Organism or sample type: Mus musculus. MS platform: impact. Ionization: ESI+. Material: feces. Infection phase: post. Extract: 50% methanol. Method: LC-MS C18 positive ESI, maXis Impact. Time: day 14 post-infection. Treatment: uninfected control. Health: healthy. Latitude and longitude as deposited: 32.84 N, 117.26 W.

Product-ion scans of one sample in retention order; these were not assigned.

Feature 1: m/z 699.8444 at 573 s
117.0955 76
133.0912 34
157.1272 22
175.1381 56
223.0668 40
233.1785 30
285.0127 31
299.0644 53
355.0735 100
356.0710 22
359.0316 40
371.1046 38
389.2540 29
429.0938 21
447.2953 42
505.3372 35
563.3779 31
621.4194 25
679.4630 27
697.4552 65
697.7918 78
698.1260 47

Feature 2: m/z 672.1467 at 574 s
87.0501 37
89.0647 41
99.0857 47
115.0794 37
117.0958 100
133.0903 59
157.1274 35
175.1366 69
177.1169 33
233.1784 37
389.2479 29
405.2487 24
419.2629 26
433.2796 25
447.2942 33
463.2894 25
477.3033 26
505.3329 27
637.4169 35
651.4307 29
669.1115 37
669.4399 32

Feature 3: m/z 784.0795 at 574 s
99.0852 19
115.0805 21
117.0958 76
157.1087 30
157.1263 37
175.1368 72
186.1283 39
233.1787 44
313.2027 19
331.2124 20
389.2545 48
447.2951 68
505.3376 67
563.3784 58
621.4193 56
622.4237 19
679.4621 50
737.5018 35
780.8510 80
781.1837 100
781.5178 75
781.8525 35

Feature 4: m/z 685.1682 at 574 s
87.0504 33
89.0654 23
99.0851 26
115.0793 38
117.0956 100
133.0908 35
157.1267 39
175.1372 92
233.1775 36
389.2527 53
393.2128 38
411.2522 24
440.2699 25
447.2942 51
505.3347 51
563.3755 45
621.4214 39
625.3796 28
679.4594 37
682.7816 59
683.1160 72
683.4426 63

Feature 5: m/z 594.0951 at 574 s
99.0860 35
115.0805 37
117.0962 79
133.0898 28
157.1270 38
175.1369 66
313.2024 43
331.2128 35
347.2083 29
371.2427 30
388.2428 27
389.2535 100
405.2503 43
417.2680 31
446.2880 31
447.2938 87
463.2904 42
504.3278 29
505.3365 97
563.3779 58
579.3745 48
591.6371 28

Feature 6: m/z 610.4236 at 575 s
99.0855 29
117.0953 84
157.1278 27
175.1372 62
233.1779 32
313.2010 42
331.2133 33
371.2446 24
380.2460 31
389.2549 100
391.2334 43
409.2714 30
410.2588 39
439.2827 35
447.2944 83
448.2971 27
449.2739 27
468.3027 27
505.3349 68
506.3360 25
563.3791 50
565.3607 42

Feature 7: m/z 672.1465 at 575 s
87.0494 32
89.0650 39
99.0856 46
115.0801 36
117.0958 100
133.0904 37
157.1270 28
175.1372 58
177.1169 19
233.1768 31
349.1847 22
389.2523 32
407.2269 21
447.2940 51
505.3344 40
563.3718 38
581.3536 21
621.4173 32
639.3931 26
668.7758 23
669.1138 20
669.4412 22

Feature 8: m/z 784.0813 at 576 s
99.0860 30
115.0795 27
117.0960 100
157.1085 39
157.1264 41
175.1369 91
186.1282 44
233.1781 54
331.2119 29
389.2535 82
447.2950 76
505.3358 85
506.3405 26
563.3774 74
564.3809 25
621.4194 68
679.4615 64
737.5024 52
780.8477 71
781.1834 100
781.5182 56
781.8516 25

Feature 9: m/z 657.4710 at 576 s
87.0494 35
89.0651 26
99.0859 36
115.0797 35
117.0959 100
133.0901 56
157.1260 39
175.1360 68
177.1172 37
233.1781 33
389.2554 22
419.2650 29
447.2951 34
463.2840 30
477.3044 28
505.3369 37
535.3454 25
563.3763 29
621.4116 26
623.3990 23
654.1041 30
654.4344 33

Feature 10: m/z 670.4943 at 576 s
99.0856 42
115.0797 38
117.0960 100
133.0908 37
157.1266 39
175.1375 95
177.1160 27
233.1782 34
331.2076 26
349.1852 30
389.2517 57
407.2268 25
418.2567 29
447.2910 55
505.3340 59
563.3735 54
581.3549 25
621.4180 42
639.3936 27
668.1050 55
668.4396 65
668.7751 60

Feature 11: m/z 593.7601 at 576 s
87.0502 25
117.0956 69
133.0914 36
157.1269 36
175.1376 54
233.1781 28
313.2009 33
331.2144 39
347.2104 27
380.2507 25
388.2456 31
389.2526 100
405.2475 38
417.2643 35
446.2882 28
447.2941 88
463.2899 42
505.3342 82
506.3369 31
563.3789 66
579.3723 30
591.3779 33

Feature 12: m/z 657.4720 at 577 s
87.0500 29
89.0652 34
99.0853 34
115.0809 35
117.0957 100
133.0903 44
157.1259 38
175.1371 79
233.1780 34
313.2012 22
389.2505 37
419.2613 25
421.2415 22
433.2781 23
447.2946 58
505.3364 49
549.3607 23
563.3775 46
595.3688 28
621.4187 34
653.4108 32
654.4333 21

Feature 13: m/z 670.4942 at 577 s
99.0851 29
115.0799 27
117.0960 100
133.0907 37
157.1261 28
175.1366 73
177.1169 25
233.1771 33
313.2016 26
349.1850 31
389.2488 61
407.2285 24
418.2542 25
447.2915 75
505.3318 74
563.3746 51
581.3511 24
621.4166 45
639.3958 26
668.1043 67
668.4387 96
668.7739 64

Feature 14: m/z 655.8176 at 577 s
89.0652 25
99.0858 36
115.0803 28
117.0960 100
133.0902 38
157.1266 40
175.1368 75
177.1171 21
233.1778 40
313.2028 24
363.2023 27
389.2545 52
425.2643 22
447.2931 57
505.3364 56
563.3785 45
595.3688 22
607.3987 22
621.4221 40
653.4215 56
653.7642 40
654.0995 38

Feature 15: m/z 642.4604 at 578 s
99.0860 34
115.0797 32
117.0956 87
133.0896 35
157.1257 40
175.1373 65
233.1788 35
389.2518 27
419.2661 31
433.2773 26
447.2949 48
463.2872 28
477.3016 32
505.3352 37
563.3765 35
579.3714 27
593.3885 26
638.9125 31
639.1686 53
639.4176 100
639.6727 42
639.7592 35

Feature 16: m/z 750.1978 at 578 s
87.0497 37
89.0645 24
99.0858 42
108.0910 28
115.0804 37
117.0959 100
133.0899 46
144.0814 21
157.1264 50
166.0943 20
175.1369 85
177.1174 29
233.1784 41
447.2888 23
505.3301 20
563.3765 22
621.4189 21
737.5035 19
746.4865 31
746.8214 32
747.1546 27
747.4907 21

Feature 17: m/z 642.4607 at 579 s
87.0501 45
89.0654 34
99.0855 52
115.0805 46
117.0957 100
133.0901 45
157.1269 56
175.1365 85
233.1774 42
377.2167 32
389.2534 59
419.2643 33
447.2946 69
491.3214 28
505.3362 56
551.3425 31
563.3787 46
609.3828 37
621.4218 42
639.1644 33
639.4220 72
639.7587 27

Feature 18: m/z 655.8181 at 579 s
87.0495 31
99.0853 42
115.0797 36
117.0951 97
133.0906 42
157.1264 36
175.1368 71
177.1167 31
233.1779 45
305.1591 32
313.2010 33
363.1985 34
389.2534 75
447.2943 78
454.2856 33
505.3363 79
537.3262 30
563.3784 63
621.4159 54
653.4213 100
653.7623 85
654.0998 61

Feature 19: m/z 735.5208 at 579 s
87.0496 40
89.0646 27
99.0857 40
115.0809 44
117.0959 100
133.0903 58
144.0819 22
157.1256 34
166.0934 17
175.1374 71
177.1167 24
233.1788 34
389.2522 17
393.2133 17
447.2852 17
463.2903 20
563.3735 19
637.4153 17
681.4420 17
731.8163 20
732.1494 27
732.4805 42

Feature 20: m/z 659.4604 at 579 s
99.0850 29
117.0952 64
133.0897 31
175.1373 59
233.1792 27
313.2025 29
331.2111 30
363.2000 27
367.2232 26
380.2483 31
389.2517 61
421.2444 26
425.2622 38
447.2937 100
454.2866 41
483.3083 28
505.3369 63
512.3281 28
563.3765 53
595.3664 27
621.4188 54
653.4102 42

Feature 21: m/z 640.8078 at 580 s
115.0789 33
117.0957 100
133.0914 44
157.1269 36
175.1370 70
233.1790 44
377.2175 28
389.2523 62
432.2715 30
433.2769 31
447.2950 60
461.2938 28
505.3361 62
563.3743 46
609.3841 30
621.4196 39
637.4286 31
637.6828 31
637.9330 33
638.9150 32
639.0881 29
639.1651 38

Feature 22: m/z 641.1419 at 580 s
87.0492 33
115.0807 32
117.0958 100
133.0914 41
157.1272 35
175.1378 62
233.1790 36
377.2162 30
389.2526 70
403.2512 32
435.2596 33
447.2949 78
461.2950 30
493.3018 33
505.3373 66
551.3431 34
563.3796 64
609.3846 35
621.4182 50
639.0886 37
639.1680 37
639.4222 51

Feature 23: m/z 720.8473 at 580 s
87.0495 32
89.0652 22
99.0855 32
115.0802 47
117.0957 100
133.0902 49
157.1266 49
175.1370 79
177.1164 38
233.1783 44
419.2625 23
447.2890 20
579.3732 21
593.3865 25
609.3814 22
637.4130 22
651.4280 23
695.4559 25
709.4721 28
711.4557 20
717.4739 32
717.8105 34

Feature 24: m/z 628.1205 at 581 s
87.0489 28
89.0643 28
99.0859 38
115.0808 33
117.0958 100
133.0912 43
157.1272 41
175.1366 61
233.1772 37
313.2008 27
389.2537 50
391.2327 32
433.2759 31
447.2940 51
449.2773 33
505.3376 50
549.3656 27
563.3770 46
565.3582 28
621.4207 29
623.3972 30
625.0862 36

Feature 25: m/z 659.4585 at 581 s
115.0808 34
117.0958 91
133.0904 46
175.1369 65
233.1790 35
313.2019 49
331.2111 39
363.2029 39
380.2475 35
389.2537 88
396.2448 34
421.2448 36
425.2640 52
438.2880 34
447.2961 95
448.2981 44
454.2853 36
505.3364 100
512.3260 40
563.3806 78
621.4190 71
653.4105 49

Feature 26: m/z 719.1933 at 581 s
87.0500 25
89.0648 35
99.0851 41
115.0799 41
117.0960 100
133.0905 53
157.1272 39
175.1371 88
177.1168 39
233.1790 52
389.2471 30
419.2646 26
433.2778 24
447.2930 29
505.3339 31
563.3690 23
621.4150 29
695.4634 23
709.4702 24
716.8051 42
717.1397 63
717.4764 45

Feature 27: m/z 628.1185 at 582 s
87.0499 27
99.0854 45
117.0958 100
133.0910 35
157.1277 40
175.1373 80
177.1164 29
233.1788 36
313.2028 34
331.2107 28
389.2540 65
391.2335 35
439.2804 29
447.2949 87
449.2736 36
491.3212 31
505.3365 82
507.3178 33
563.3762 59
565.3597 39
621.4199 54
623.4007 49

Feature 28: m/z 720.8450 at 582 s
87.0497 27
89.0650 24
99.0857 41
115.0799 35
117.0957 100
133.0907 42
157.1266 37
175.1368 71
177.1167 27
233.1786 44
389.2514 21
447.2937 25
491.3160 20
505.3324 23
563.3735 27
607.3955 19
621.4203 22
665.4413 19
679.4601 21
717.1370 22
717.4711 34
717.8127 24

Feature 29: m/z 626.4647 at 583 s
99.0856 31
115.0805 39
117.0955 100
157.1258 38
175.1369 66
233.1790 52
313.2018 30
331.2113 31
389.2537 93
391.2329 42
439.2825 43
447.2947 99
449.2742 40
468.2996 28
505.3385 83
507.3134 35
563.3757 63
565.3556 32
621.4181 69
623.4001 45
624.0801 34
624.4118 40

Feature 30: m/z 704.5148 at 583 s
87.0502 26
89.0647 24
99.0857 33
115.0801 40
117.0960 100
133.0907 58
157.1263 47
175.1375 93
177.1189 29
233.1779 44
389.2515 22
403.2495 22
447.2926 34
505.3348 31
535.3455 24
563.3777 22
621.4197 22
651.4291 32
695.4604 25
702.1285 37
702.4614 43
702.7986 51

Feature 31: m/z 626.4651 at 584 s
115.0803 34
117.0957 87
133.0899 32
157.1262 33
175.1369 72
233.1779 41
333.1908 36
389.2523 89
391.2311 41
410.2598 35
439.2801 37
447.2930 100
449.2749 38
468.3006 32
505.3359 88
563.3785 68
565.3555 38
621.4192 59
623.3994 60
624.0787 50
624.4113 91
624.7479 48

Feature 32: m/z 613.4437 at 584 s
87.0498 31
99.0856 41
108.0912 25
115.0801 35
117.0958 94
157.1261 38
175.1372 65
233.1798 41
313.2016 34
331.2104 29
347.2060 32
389.2533 83
405.2484 46
417.2637 28
433.2803 27
447.2958 100
463.2881 48
475.3070 30
505.3362 75
521.3268 37
563.3766 63
579.3743 34

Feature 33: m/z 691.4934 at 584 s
87.0492 26
89.0654 26
99.0853 47
108.0906 27
115.0800 36
117.0953 100
133.0901 56
157.1261 45
175.1377 81
177.1158 43
233.1774 51
361.2215 24
389.2513 31
405.2479 30
447.2921 28
477.3034 25
505.3287 24
535.3471 25
651.4260 29
681.4391 24
688.1207 26
688.4562 39

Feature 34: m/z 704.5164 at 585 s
87.0493 30
89.0651 26
99.0856 50
115.0797 32
117.0954 100
133.0909 52
157.1260 44
175.1375 91
177.1161 31
233.1783 44
389.2518 44
393.2112 30
447.2926 56
505.3340 37
563.3784 44
621.4202 44
625.3786 27
679.4617 41
683.4189 31
702.1296 75
702.4611 91
702.7957 77

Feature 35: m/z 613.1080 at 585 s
87.0494 34
99.0855 34
115.0795 28
117.0957 82
157.1262 34
175.1372 52
233.1773 32
313.2019 32
331.2128 31
347.2075 38
388.2453 30
389.2539 88
405.2479 49
417.2662 33
446.2877 37
447.2957 100
448.2993 26
463.2881 46
505.3365 90
521.3301 39
563.3763 80
579.3740 43

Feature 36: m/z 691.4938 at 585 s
87.0486 27
89.0654 28
99.0861 40
115.0793 41
117.0956 100
133.0908 49
157.1264 52
175.1367 74
177.1161 29
233.1781 44
389.2493 37
447.2924 45
491.3221 21
505.3349 43
563.3745 35
593.3867 21
621.4193 35
639.3942 23
651.4282 24
679.4551 27
688.1228 32
688.4586 30

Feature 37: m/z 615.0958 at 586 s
115.0803 27
117.0961 77
133.0899 37
175.1376 58
313.2000 35
331.2137 29
371.2414 30
380.2479 26
388.2456 34
389.2529 86
405.2480 47
409.2716 35
417.2666 43
446.2874 47
447.2950 100
463.2896 40
475.3069 36
504.3288 34
505.3358 82
521.3264 31
563.3779 63
579.3738 36

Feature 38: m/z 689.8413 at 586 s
87.0495 28
89.0649 22
99.0853 30
115.0796 27
117.0957 100
133.0900 42
157.1266 41
175.1368 81
177.1158 22
233.1790 31
349.1833 22
375.2375 21
389.2481 40
447.2894 46
505.3344 50
563.3743 38
621.4188 36
639.3930 22
679.4611 24
687.4520 55
687.7883 53
688.1202 56

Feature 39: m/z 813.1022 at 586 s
99.0856 27
115.0801 30
117.0958 100
157.1088 35
157.1260 38
175.1367 73
186.1278 41
215.1499 21
233.1783 52
331.2126 21
389.2543 65
447.2943 77
505.3361 78
506.3397 22
563.3785 77
564.3814 23
621.4178 68
679.4623 54
680.4642 25
737.5012 53
738.5095 20
795.5438 34

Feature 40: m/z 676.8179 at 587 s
87.0491 28
89.0648 28
99.0859 43
115.0805 33
117.0955 100
133.0898 42
157.1261 30
175.1371 66
177.1166 25
233.1769 26
389.2522 31
405.2462 26
419.2627 27
447.2943 31
463.2894 23
505.3347 33
563.3743 29
621.4209 25
651.4321 23
673.7798 25
674.2053 24
674.4509 27

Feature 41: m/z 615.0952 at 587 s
99.0853 30
117.0959 82
133.0912 32
175.1367 49
233.1777 30
313.2027 36
331.2104 28
347.2054 29
380.2483 30
389.2522 85
405.2470 49
409.2684 28
417.2653 34
446.2892 36
447.2925 100
448.2962 29
463.2906 42
475.3054 34
505.3357 80
521.3303 33
563.3779 69
579.3722 49

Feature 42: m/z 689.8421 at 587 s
99.0857 31
115.0796 31
117.0957 100
133.0905 36
157.1273 32
175.1370 79
177.1157 29
233.1782 42
349.1871 29
389.2485 53
407.2279 29
447.2898 73
505.3319 75
534.3384 26
563.3732 62
581.3527 25
621.4163 50
639.3937 32
679.4628 41
687.4531 91
687.7866 95
688.1221 61

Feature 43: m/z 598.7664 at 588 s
87.0492 25
117.0961 93
157.1261 31
175.1373 61
233.1772 37
313.2016 31
331.2119 30
361.2225 41
371.2421 27
389.2538 74
390.2571 24
419.2647 53
424.2754 35
447.2944 100
448.2980 27
453.2965 32
477.3052 41
482.3158 39
505.3385 76
535.3441 37
563.3774 61
593.3882 55

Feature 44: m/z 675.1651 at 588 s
89.0653 30
99.0857 34
115.0803 40
117.0958 100
133.0902 47
157.1273 57
175.1373 77
177.1164 29
233.1775 39
313.1999 24
363.2003 26
389.2524 40
433.2792 30
447.2944 63
505.3340 59
563.3787 42
595.3706 24
621.4177 42
653.4072 29
672.7786 40
673.1101 40
673.4499 52

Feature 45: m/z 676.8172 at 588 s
87.0496 24
99.0860 33
108.0913 24
115.0803 37
117.0957 100
133.0906 40
157.1265 38
175.1368 76
233.1785 36
313.2010 24
363.2012 25
389.2539 46
447.2955 57
505.3338 46
563.3771 49
595.3683 26
621.4233 42
653.4099 36
673.4493 24
673.7812 23
674.2029 22
674.4572 31

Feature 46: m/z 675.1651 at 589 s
87.0495 28
99.0857 43
115.0802 33
117.0957 100
133.0905 36
157.1263 37
175.1371 77
233.1777 32
363.2012 28
389.2545 50
425.2666 30
433.2804 29
447.2960 62
454.2864 28
505.3366 53
512.3291 25
563.3774 51
621.4210 48
653.4114 29
672.7767 45
673.1134 59
673.4515 41

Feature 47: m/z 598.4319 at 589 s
117.0956 62
157.1270 29
175.1373 58
233.1774 36
313.2034 35
331.2090 33
361.2228 47
366.2343 39
389.2532 88
395.2531 37
409.2686 35
419.2621 58
424.2728 48
447.2957 100
448.2990 31
453.2986 33
477.3037 64
482.3200 41
505.3378 100
535.3440 36
563.3774 78
593.3879 48

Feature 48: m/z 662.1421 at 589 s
87.0492 27
89.0653 26
99.0857 30
115.0804 36
117.0959 100
133.0905 45
157.1275 38
175.1368 63
233.1789 43
389.2548 42
419.2626 26
447.2946 48
477.3047 27
491.3170 24
505.3360 48
535.3487 24
551.3439 25
563.3769 34
621.4189 32
637.4117 23
651.4329 26
659.1102 26

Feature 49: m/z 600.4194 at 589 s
117.0965 64
157.1257 24
175.1376 45
233.1762 24
313.2011 33
331.2137 30
361.2241 39
366.2321 24
389.2538 89
395.2547 40
419.2639 56
424.2753 37
447.2931 100
448.3010 31
453.2972 36
477.3087 51
505.3366 68
506.3370 25
511.3374 25
535.3496 43
563.3778 61
593.3886 48

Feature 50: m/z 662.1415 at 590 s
87.0497 28
99.0856 48
115.0799 37
117.0958 100
133.0904 42
157.1268 48
175.1374 61
233.1790 35
313.2019 25
377.2170 28
389.2525 51
433.2801 25
435.2589 26
447.2944 53
461.2924 30
493.2997 24
505.3366 61
549.3629 24
551.3391 24
563.3782 49
609.3820 29
621.4198 45

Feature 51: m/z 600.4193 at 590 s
117.0957 64
157.1268 26
175.1377 37
233.1810 28
313.2027 33
331.2123 42
361.2227 37
371.2455 24
389.2524 89
395.2532 35
409.2685 26
419.2670 54
424.2771 36
438.2910 31
447.2961 100
453.2983 37
477.3040 34
482.3187 30
505.3369 90
535.3479 36
563.3791 53
593.3878 46

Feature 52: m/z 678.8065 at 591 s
115.0804 40
117.0959 90
133.0909 40
157.1260 39
175.1371 67
233.1786 42
363.2025 37
367.2234 35
371.2427 42
389.2524 83
396.2431 42
425.2657 45
447.2948 100
454.2863 54
483.3065 46
505.3366 87
512.3267 44
541.3479 36
563.3763 85
595.3679 36
621.4197 77
653.4084 47

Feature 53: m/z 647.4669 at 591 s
87.0485 40
99.0854 48
115.0806 43
117.0955 99
157.1274 43
175.1371 100
233.1787 44
389.2531 53
391.2354 30
419.2672 39
433.2807 36
447.2964 79
449.2725 31
477.3060 42
491.3213 38
505.3368 54
535.3442 36
563.3763 45
593.3857 37
621.4170 36
644.0981 35
644.4310 56

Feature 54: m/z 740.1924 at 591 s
87.0495 17
89.0649 20
99.0855 41
115.0809 39
117.0960 100
133.0907 45
157.1273 52
175.1370 75
177.1164 23
233.1791 47
447.2887 23
505.3294 18
535.3481 18
563.3673 17
593.3858 18
667.4267 21
681.4431 17
695.4586 21
709.4749 19
736.8201 37
737.1539 31
737.4966 23

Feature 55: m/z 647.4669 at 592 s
87.0495 38
99.0856 44
115.0797 30
117.0957 100
133.0902 39
157.1269 48
175.1368 69
233.1776 39
389.2523 51
391.2354 37
405.2471 28
419.2631 32
433.2809 32
447.2961 56
449.2741 35
491.3203 29
505.3375 53
563.3786 48
565.3596 29
621.4216 52
623.3998 32
644.4291 32

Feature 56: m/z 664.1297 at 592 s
117.0958 90
133.0906 44
151.0907 31
175.1375 51
233.1790 37
313.2015 34
331.2113 32
377.2173 37
380.2488 31
389.2542 74
403.2507 39
409.2707 32
432.2730 45
435.2599 31
447.2951 100
461.2929 48
490.3142 43
505.3376 75
519.3362 37
563.3766 66
609.3863 40
621.4175 61

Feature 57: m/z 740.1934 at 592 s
87.0492 33
89.0646 23
99.0852 42
115.0804 37
117.0957 100
133.0904 47
157.1267 39
175.1374 81
177.1159 27
233.1783 44
447.2910 23
477.3047 18
505.3319 28
563.3721 24
607.3955 19
621.4159 24
679.4660 21
695.4544 19
736.4861 39
736.8196 45
737.1591 41
737.4967 38

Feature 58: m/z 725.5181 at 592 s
87.0494 33
89.0651 20
99.0858 37
115.0798 33
117.0957 100
133.0908 43
157.1267 36
175.1373 62
177.1157 24
233.1793 39
391.2323 20
405.2457 18
419.2616 24
449.2746 18
463.2865 22
535.3430 21
651.4294 24
681.4457 20
709.4700 22
722.1475 38
722.4822 43
722.8109 25

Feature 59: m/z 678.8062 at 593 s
99.0860 44
117.0953 100
133.0902 30
157.1256 35
175.1368 60
233.1784 37
313.2010 41
363.2024 34
389.2533 70
396.2432 34
409.2691 46
425.2649 43
438.2910 31
447.2953 90
454.2875 36
483.3066 39
505.3358 84
512.3278 33
541.3497 32
563.3779 59
621.4197 61
653.4098 46

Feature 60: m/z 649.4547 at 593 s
87.0497 33
117.0957 87
157.1261 41
175.1373 72
233.1783 43
313.2026 35
331.2125 33
380.2485 37
381.2400 41
389.2540 83
391.2325 43
410.2615 36
439.2827 48
447.2947 100
449.2768 35
468.3041 46
497.3220 35
505.3362 94
507.3164 40
563.3771 67
621.4200 61
623.3990 41

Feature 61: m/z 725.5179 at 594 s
87.0492 19
89.0658 22
99.0854 53
115.0800 38
117.0955 100
133.0902 42
157.1264 40
175.1373 68
177.1149 28
233.1784 31
405.2479 19
419.2651 20
463.2899 19
521.3300 22
563.3746 21
579.3713 19
637.4144 20
651.4330 22
709.4744 19
721.8127 18
722.1442 36
722.4805 32

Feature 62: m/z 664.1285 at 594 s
99.0854 36
117.0956 96
133.0905 39
175.1369 52
233.1795 44
313.2003 41
374.2308 38
377.2173 45
380.2485 41
389.2531 90
403.2494 52
409.2714 36
432.2730 62
447.2949 100
461.2925 54
490.3159 54
505.3361 89
519.3326 39
551.3420 44
563.3784 73
609.3842 37
621.4198 69

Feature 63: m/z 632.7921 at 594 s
87.0499 28
99.0855 30
115.0796 31
117.0957 88
133.0900 31
157.1269 59
175.1373 59
233.1786 47
313.1996 28
331.2133 31
347.2069 28
389.2525 65
405.2477 37
417.2652 33
433.2790 36
446.2837 29
447.2952 100
463.2894 48
505.3356 71
521.3318 35
563.3776 67
621.4186 56
